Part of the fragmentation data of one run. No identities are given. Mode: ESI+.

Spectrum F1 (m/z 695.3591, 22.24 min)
'635.414','999' '610.264','887' '676.780','848' '563.467','446' '678.383','419' '651.379','304' '677.546','298' '639.418','287'
'652.329','278' '545.265','271' '597.648','266' '686.495','264' '501.364','222' '291.278','206' '575.178','201' '616.375','191'
'546.368','187' '527.405','178'

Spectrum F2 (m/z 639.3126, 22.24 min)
'583.248','999' '527.186','315' '582.246','215' '526.183','160' '639.311','139' '394.089','86' '395.091','77' '393.086','48'
'338.026','32' '337.023','29' '471.124','28' '339.029','27' '470.121','23'

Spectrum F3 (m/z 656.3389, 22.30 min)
'639.560','999' '600.476','983' '596.782','644' '638.540','587' '504.455','457' '571.111','447' '612.296','385' '291.263','350'
'547.264','327' '583.662','314' '626.286','299' '483.451','282' '627.646','273' '283.271','268' '555.824','246' '597.544','241'
'640.341','240' '463.176','224'

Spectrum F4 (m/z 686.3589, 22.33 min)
'669.539','999' '668.341','930' '431.159','655' '430.040','421' '626.264','253' '601.074','213' '598.431','203' '658.476','181'
'642.987','180' '546.505','172' '429.054','161' '342.033','151' '357.127','150' '341.159','150' '627.425','146' '670.260','143'
'596.363','142' '641.870','133'

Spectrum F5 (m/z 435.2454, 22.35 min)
'379.170','999' '322.911','863' '324.922','352' '320.880','221' '417.285','95' '210.998','86' '323.955','50' '228.972','48'
'239.111','47' '184.091','39' '285.197','31' '375.153','30' '208.929','26' '213.017','25' '321.962','24' '325.945','21'

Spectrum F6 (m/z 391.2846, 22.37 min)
'279.115','999' '148.975','719' '251.029','627' '113.054','252' '166.964','199' '261.114','186' '195.166','133' '373.368','128'
'285.310','48' '331.148','26' '133.093','21'

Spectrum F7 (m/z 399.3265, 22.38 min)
'399.330','999' '109.065','841' '97.065','727' '309.279','424' '381.315','335' '310.283','215' '109.101','153' '199.073','148'
'271.205','116' '127.112','116' '123.081','84' '95.086','77' '149.132','74' '135.117','74' '269.190','71' '111.044','69'
'121.101','67' '159.117','64'

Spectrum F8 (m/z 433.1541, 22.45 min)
'98.984','999' '210.950','260' '433.153','221' '208.953','189' '377.091','108' '244.997','56' '320.919','46' '321.029','46'
'212.947','30' '322.916','24'

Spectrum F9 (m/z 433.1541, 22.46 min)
'320.909','999' '377.082','953' '322.917','695' '318.983','119' '415.377','90' '210.985','83' '208.901','73' '416.380','57'
'235.134','41' '373.238','40' '322.130','37' '324.068','27'

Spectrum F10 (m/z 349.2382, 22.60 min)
'331.238','999' '305.095','780' '313.068','677' '289.146','446' '247.226','388' '267.055','356' '250.939','354' '299.188','352'
'233.204','310' '305.809','218' '243.105','201' '226.267','179' '269.202','171' '163.179','157' '263.222','133' '314.224','125'
'279.180','124' '237.276','110'

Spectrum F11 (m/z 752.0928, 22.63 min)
'735.047','999' '653.511','702' '562.332','171' '733.687','159' '622.319','79' '709.474','74' '695.409','67' '609.391','59'
'735.710','58' '621.437','53' '593.337','52' '708.301','45' '693.456','44' '707.375','44' '691.813','44' '564.426','43'
'715.501','41' '704.986','39'

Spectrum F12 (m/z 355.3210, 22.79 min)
'337.274','999' '295.177','961' '266.964','669' '338.297','525' '109.044','206' '137.125','183' '285.026','160' '293.128','153'
'298.973','140' '213.116','138' '199.144','119' '127.088','117' '149.112','113' '253.191','113' '255.306','107' '239.286','105'
'243.253','104' '281.280','100'

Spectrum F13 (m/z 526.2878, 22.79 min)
'526.287','999' '465.234','908' '167.980','207' '184.073','150' '104.107','104' '470.120','75' '185.077','60' '186.077','39'
'106.050','36' '341.304','30' '133.086','28' '105.111','28' '508.363','28' '483.242','23'

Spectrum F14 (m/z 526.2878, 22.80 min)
'465.270','999' '508.373','318' '507.517','77' '509.422','73' '470.122','54' '341.327','37' '167.938','32' '466.244','28'
'184.097','27' '327.273','23'

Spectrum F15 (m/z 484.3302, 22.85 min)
'466.267','999' '343.277','158' '467.310','80' '342.319','48' '464.357','41' '227.091','37' '341.307','31' '428.213','25'

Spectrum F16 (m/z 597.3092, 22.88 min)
'580.571','999' '578.963','651' '579.613','488' '355.131','418' '552.102','372' '255.235','347' '522.206','341' '443.148','341'
'450.223','314' '509.343','275' '283.356','267' '590.176','266' '387.372','244' '309.313','234' '469.249','228' '595.142','184'
'565.437','180' '466.432','169'

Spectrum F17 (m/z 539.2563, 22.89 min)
'483.166','999' '158.998','329' '230.990','296' '253.029','160' '174.919','111' '130.984','31' '287.015','27'

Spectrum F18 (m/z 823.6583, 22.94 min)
'725.610','999' '805.470','652' '763.380','328' '779.537','286' '567.177','261' '764.696','249' '777.405','198' '813.154','184'
'762.258','178' '767.387','168' '806.505','160' '787.461','156' '614.733','144' '738.273','134' '736.724','124' '800.975','120'
'640.384','106' '781.115','104'

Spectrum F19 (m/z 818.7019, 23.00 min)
'800.568','999' '759.556','808' '633.614','747' '801.646','613' '731.583','374' '757.892','340' '183.900','251' '772.409','229'
'782.565','207' '775.900','186' '787.632','162' '755.928','142' '714.753','132' '761.178','123' '524.386','120' '561.521','118'
'611.166','102' '786.381','101'

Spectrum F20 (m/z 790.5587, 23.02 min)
'790.556','999' '605.623','766' '731.651','454' '773.457','251' '772.315','238' '692.671','228' '591.499','127' '782.796','111'
'649.636','94' '184.158','80' '747.120','60' '703.195','50' '505.216','49' '657.452','46' '705.526','44' '758.759','41'
'548.393','40' '746.320','39'

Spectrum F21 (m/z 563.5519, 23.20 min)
'282.189','999' '554.969','136' '545.337','71' '546.354','39' '503.446','36' '282.853','30' '247.167','22' '547.338','21'
'265.226','20'

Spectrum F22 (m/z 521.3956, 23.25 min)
'503.317','999' '504.344','507' '327.175','402' '461.252','330' '313.206','205' '443.264','177' '323.137','117' '462.217','114'
'207.128','110' '512.733','103' '477.194','94' '478.216','89' '283.262','89' '295.211','88' '309.099','81' '219.094','80'
'399.304','78' '463.267','71'

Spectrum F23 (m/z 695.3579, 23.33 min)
'677.301','999' '651.076','870' '686.581','648' '597.493','559' '393.134','551' '271.147','450' '621.745','420' '663.491','404'
'439.056','352' '342.314','330' '620.403','318' '657.580','309' '604.620','300' '205.078','299' '183.997','294' '678.100','282'
'610.525','275' '575.233','266'

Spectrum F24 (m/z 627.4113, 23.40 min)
'609.353','999' '341.340','710' '584.864','673' '610.294','402' '542.726','343' '567.129','283' '565.188','281' '463.237','226'
'369.148','202' '540.917','174' '571.263','167' '307.184','163' '297.127','155' '568.302','143' '617.875','134' '371.177','131'
'526.339','118' '436.162','114'

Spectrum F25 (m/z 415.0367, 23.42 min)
'326.808','999' '351.350','891' '397.293','681' '396.322','621' '295.101','212' '297.250','203' '337.241','198' '345.309','137'
'382.308','132' '357.212','130' '359.072','129' '325.279','122' '245.110','117' '327.905','115' '227.116','112' '269.082','109'
'314.267','106' '371.313','104'

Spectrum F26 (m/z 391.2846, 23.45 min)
'279.124','999' '149.018','681' '113.139','245' '166.970','173' '261.091','133' '251.014','97' '373.319','93' '333.209','34'
'374.353','25' '345.264','25' '195.211','24' '349.244','23'

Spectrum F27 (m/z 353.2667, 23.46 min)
'335.302','999' '317.218','365' '193.248','247' '151.112','215' '293.240','195' '191.139','142' '275.274','139' '308.285','131'
'109.123','119' '309.264','107' '165.075','106' '336.145','96' '295.229','94' '233.148','89' '221.203','82' '279.217','78'
'179.139','67' '123.153','54'

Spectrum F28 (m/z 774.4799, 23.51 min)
'184.018','999' '757.523','306' '756.260','267' '676.545','130' '768.820','96' '751.475','93' '584.310','87' '730.209','72'
'713.852','68' '734.068','65' '722.286','63' '731.799','62' '459.236','59' '700.545','55' '718.268','50' '712.847','49'
'743.910','43' '590.566','42'

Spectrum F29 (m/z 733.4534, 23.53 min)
'184.073','999' '191.143','197' '185.076','115' '135.080','63' '151.075','53' '478.866','36' '548.236','31' '189.127','30'
'164.920','25'

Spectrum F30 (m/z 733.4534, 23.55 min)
'183.967','999' '715.523','287' '711.179','212' '477.174','196' '673.514','168' '714.693','166' '677.440','154' '547.484','145'
'672.375','100' '613.943','89' '649.592','79' '519.452','73' '642.553','68' '696.961','67' '627.074','64' '184.848','58'
'669.741','52' '689.095','52'

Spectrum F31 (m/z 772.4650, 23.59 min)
'183.969','999' '713.638','472' '755.648','394' '754.478','355' '729.552','295' '764.205','131' '736.922','116' '698.689','110'
'493.246','97' '554.351','89' '727.223','73' '565.341','71' '751.319','70' '407.301','66' '337.254','59' '529.299','58'
'712.519','58' '355.284','57'

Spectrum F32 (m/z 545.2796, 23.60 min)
'435.180','999' '527.341','164' '489.270','64' '485.381','44' '528.434','31' '487.383','27' '509.280','20'

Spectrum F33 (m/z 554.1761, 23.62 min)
'537.469','999' '536.395','193' '296.289','43' '297.244','30' '535.600','29' '369.442','28' '327.292','22'

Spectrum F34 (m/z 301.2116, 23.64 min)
'301.209','999' '283.240','140' '255.280','34' '265.285','25' '243.260','16' '273.219','15' '284.289','13' '175.080','12'
'193.179','9' '259.108','9' '245.297','8' '72.055','6' '217.169','6' '231.289','6' '203.144','6' '191.002','6'
'230.189','5'

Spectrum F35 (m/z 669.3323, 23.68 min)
'613.269','999' '557.306','74' '369.179','58' '614.112','42'

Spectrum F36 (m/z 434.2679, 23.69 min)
'178.027','999' '162.009','731' '179.035','417' '137.001','358' '163.004','153' '120.982','62' '138.993','62' '179.995','22'
'121.977','21'

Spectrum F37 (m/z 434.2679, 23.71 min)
'177.931','999' '161.944','302' '136.928','147' '178.906','98' '322.871','66' '321.936','52' '323.944','51' '416.403','36'
'320.706','29' '120.899','25' '162.921','22'

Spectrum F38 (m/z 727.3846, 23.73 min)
'667.468','999' '668.549','350' '709.459','229' '628.680','172' '669.464','118' '708.729','111' '445.300','95' '691.413','82'
'471.081','79' '543.531','79' '666.201','60' '511.304','60' '671.270','55' '718.042','41' '703.181','41' '607.395','40'
'579.283','39' '683.094','37'

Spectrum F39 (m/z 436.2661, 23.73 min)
'180.026','999' '164.007','932' '181.033','490' '138.999','362' '165.002','257' '229.002','134' '140.991','120' '183.042','95'
'122.980','90' '178.028','48' '230.006','47' '162.009','38' '98.984','32' '184.045','31' '165.032','24' '150.987','23'
'123.976','23' '181.993','21'

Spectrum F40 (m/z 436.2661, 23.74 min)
'179.968','999' '163.946','292' '228.969','291' '380.103','273' '138.962','172' '230.003','125' '180.991','108' '324.955','105'
'418.371','84' '322.918','62' '379.158','59' '183.018','44' '178.970','43' '178.061','37' '323.940','36' '162.936','33'
'376.284','25' '394.288','25'

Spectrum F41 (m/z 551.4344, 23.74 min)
'295.195','999' '313.205','706' '184.073','120' '104.107','42' '331.216','32' '185.077','22'

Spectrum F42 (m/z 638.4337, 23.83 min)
'583.248','999' '527.185','321' '582.245','194' '380.316','170' '526.182','160' '301.211','110' '394.087','60' '184.073','51'
'471.121','48' '439.390','41' '338.025','40' '395.091','34' '393.085','33' '525.179','33' '117.070','29' '185.076','27'
'337.029','27' '157.086','24'

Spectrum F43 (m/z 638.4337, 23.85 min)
'583.294','999' '582.383','263' '380.365','89' '621.495','69' '383.239','65' '579.388','44' '451.316','36' '622.397','31'
'630.575','27' '623.236','24' '580.487','23' '301.325','22' '526.346','21' '477.338','21'

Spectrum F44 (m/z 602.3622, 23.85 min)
'602.356','999' '166.022','265' '384.190','232' '219.174','170' '241.156','31'

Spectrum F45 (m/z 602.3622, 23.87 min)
'602.357','999' '384.185','372' '165.937','110' '219.110','22' '241.102','19'

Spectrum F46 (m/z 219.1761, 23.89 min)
'203.224','999' '201.028','355' '163.021','308' '183.153','228' '123.068','105' '117.120','50'

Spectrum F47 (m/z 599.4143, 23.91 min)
'220.178','999' '219.174','825' '221.181','350' '343.150','111' '344.153','109' '475.374','40' '186.961','32' '163.113','27'
'133.086','23' '425.326','23'

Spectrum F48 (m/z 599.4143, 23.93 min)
'220.121','999' '219.142','779' '221.082','402' '582.387','341' '581.609','122' '526.296','87' '590.961','59' '580.642','42'
'525.409','29' '452.370','24'

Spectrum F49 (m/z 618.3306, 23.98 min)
'560.486','999' '394.270','864' '590.350','817' '572.913','602' '574.316','565' '592.890','520' '336.352','449' '250.166','423'
'562.432','346' '428.253','345' '360.867','340' '598.338','261' '515.363','216' '495.502','181' '273.988','140'

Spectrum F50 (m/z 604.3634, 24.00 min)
'385.189','999' '386.163','543' '165.907','403' '384.154','376' '167.085','127' '241.182','98' '220.189','61' '587.401','50'
'387.437','43' '242.111','41' '586.425','34' '268.117','33' '265.256','33' '184.066','32' '243.191','31' '219.086','29'
'264.290','25'

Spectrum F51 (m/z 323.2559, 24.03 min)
'305.087','999' '321.218','793' '306.245','472' '211.007','244' '245.155','202' '268.207','175' '261.222','165' '267.037','157'
'307.266','134' '199.203','133' '319.311','131' '266.086','123' '280.786','106' '219.085','103' '278.247','83' '166.982','82'
'252.262','68'

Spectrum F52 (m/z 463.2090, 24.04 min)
'224.979','999' '463.208','459' '461.193','238' '223.978','193' '459.177','64' '208.984','40' '207.975','35' '460.191','33'
'222.976','26' '235.206','22'

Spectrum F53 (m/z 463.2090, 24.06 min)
'463.208','999' '461.152','434' '445.339','177' '460.176','86' '444.493','70' '446.233','51' '403.340','25' '405.256','25'
'459.158','25' '427.317','18' '419.229','15' '421.357','15' '432.071','14' '435.450','14' '241.187','13' '343.117','13'
'401.479','10' '398.808','10'

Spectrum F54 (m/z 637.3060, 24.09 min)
'581.237','999' '525.178','274' '353.187','168' '184.073','162' '393.086','76' '337.023','22'

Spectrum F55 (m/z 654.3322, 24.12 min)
'398.174','999' '635.564','634' '397.267','614' '596.480','596' '593.358','438' '636.513','403' '618.545','358' '466.568','281'
'301.257','278' '447.803','256' '380.153','248' '637.387','244' '436.071','231' '554.387','230' '648.135','221' '624.574','212'
'494.308','208' '309.119','205'

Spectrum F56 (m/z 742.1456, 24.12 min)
'184.073','999' '219.174','417' '220.178','202' '146.981','195' '602.359','168' '162.913','97' '241.009','74' '164.921','69'
'306.072','65' '166.022','61' '221.182','52' '170.056','50' '311.294','43' '523.331','39' '304.171','36' '303.165','34'
'522.334','34' '106.878','32'

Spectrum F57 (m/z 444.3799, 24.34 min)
'426.303','999' '384.220','735' '427.324','728' '311.313','659' '401.111','275' '197.111','260' '355.240','239' '360.399','216'
'385.220','204' '255.258','173' '207.191','172' '309.282','171' '248.096','162' '301.258','162' '409.315','148' '417.173','148'
'325.305','147' '402.337','144'

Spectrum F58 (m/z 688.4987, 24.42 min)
'670.472','999' '671.455','846' '503.371','541' '431.225','416' '433.136','356' '653.396','304' '432.083','299' '184.136','261'
'632.169','212' '645.316','183' '556.578','172' '560.359','172' '359.134','167' '629.742','157' '400.423','150' '470.076','143'
'530.584','136' '644.024','135'

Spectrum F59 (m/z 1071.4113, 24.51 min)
'511.106','999' '433.119','721' '479.080','349' '304.939','126' '287.106','116' '347.083','106' '529.118','95' '497.085','56'
'337.813','51' '837.738','46' '346.185','45' '162.923','43' '495.658','43' '439.327','42' '971.343','42' '390.387','41'
'458.070','40' '130.842','39'

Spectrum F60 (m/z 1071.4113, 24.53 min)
'1015.477','999' '567.188','816' '511.114','599' '959.316','273' '433.057','213' '983.427','104' '927.319','100' '937.475','76'
'479.066','66' '881.470','61' '1039.497','40' '926.519','28' '347.107','25' '568.177','24' '226.946','21'

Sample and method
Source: Homo sapiens
Mass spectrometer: LTQ Orbitrap Velos
Study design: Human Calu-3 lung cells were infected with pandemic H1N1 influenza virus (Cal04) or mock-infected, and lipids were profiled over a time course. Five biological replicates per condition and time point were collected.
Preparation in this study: MPLEx chloroform/methanol extraction of cell monolayers; lipid (organic) phase analysed by LC-MS/MS on an LTQ Orbitrap Velos, positive mode, C18 (HSST3) column.
Extract: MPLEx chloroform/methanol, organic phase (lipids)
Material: cultured lung cells, lipid extract
Method: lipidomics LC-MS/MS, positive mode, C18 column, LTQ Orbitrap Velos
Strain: Calu-3
Treatment: mock infection
Time: 24 h
Data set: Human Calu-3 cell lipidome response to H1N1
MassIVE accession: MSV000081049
